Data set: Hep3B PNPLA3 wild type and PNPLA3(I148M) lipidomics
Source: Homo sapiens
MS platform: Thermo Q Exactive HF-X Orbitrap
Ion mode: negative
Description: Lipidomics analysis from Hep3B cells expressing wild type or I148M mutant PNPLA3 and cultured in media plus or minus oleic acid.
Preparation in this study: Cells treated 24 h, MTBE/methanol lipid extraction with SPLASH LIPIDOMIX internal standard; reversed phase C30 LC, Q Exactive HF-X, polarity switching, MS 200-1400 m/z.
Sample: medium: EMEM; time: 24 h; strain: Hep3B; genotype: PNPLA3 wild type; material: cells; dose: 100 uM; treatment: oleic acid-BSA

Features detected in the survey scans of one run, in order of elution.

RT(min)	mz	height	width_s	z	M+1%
14.91	1170.7520	7.6e4	7	1	48
14.91	876.6896	6.6e4	14	-	-
14.91	221.8786	4.1e4	25	-	-
14.91	1330.7227	3.7e4	4	1	79
14.92	1038.6783	9.1e4	8	1	57
14.92	224.8800	4.6e4	14	-	-
14.92	629.4433	3.9e4	29	-	-
14.93	230.9314	4.3e4	26	-	-
14.93	486.9970	4.2e4	52	-	-
14.95	875.6865	1.2e5	14	-	-
14.95	300.0966	1.1e5	21	-	-
14.95	782.5719	9.7e4	6	1	53
14.95	314.1124	4.2e4	28	-	-
14.97	774.5876	1.6e5	7	1	44
14.97	805.6436	1.3e5	18	1	40
14.97	906.5461	1.1e5	9	1	75
14.97	1006.7051	5.8e4	13	1	82
14.97	275.0765	4.3e4	22	-	-
14.97	660.5943	3.7e4	5	-	-
14.98	840.6578	1.6e5	7	1	56
14.98	872.6837	1.5e5	6	-	-
14.98	706.5994	8.9e4	7	1	59
14.98	1482.9043	6.7e4	5	1	88
14.98	974.5332	4.9e4	10	1	68
15.00	838.5589	3.1e5	8	1	55
15.00	206.9723	1.2e5	289	-	-
15.00	900.5314	4.4e4	7	-	-
15.00	968.5186	4.1e4	8	-	-
15.00	834.5285	4.0e4	41	-	-
15.01	1449.8451	5.9e4	7	1	103
15.03	1381.8572	3.2e5	8	1	83
15.03	750.5276	3.8e4	15	-	-
15.04	870.5643	9.5e4	7	1	59
15.04	1161.7357	8.3e4	11	1	54
15.04	979.6355	7.9e4	17	1	61
15.04	751.5156	7.6e4	5	-	-
15.04	867.6341	3.7e4	17	-	-
15.06	794.6114	1.6e5	5	1	41
15.06	938.5515	4.4e4	5	-	-
15.07	726.6259	2.2e5	6	1	57
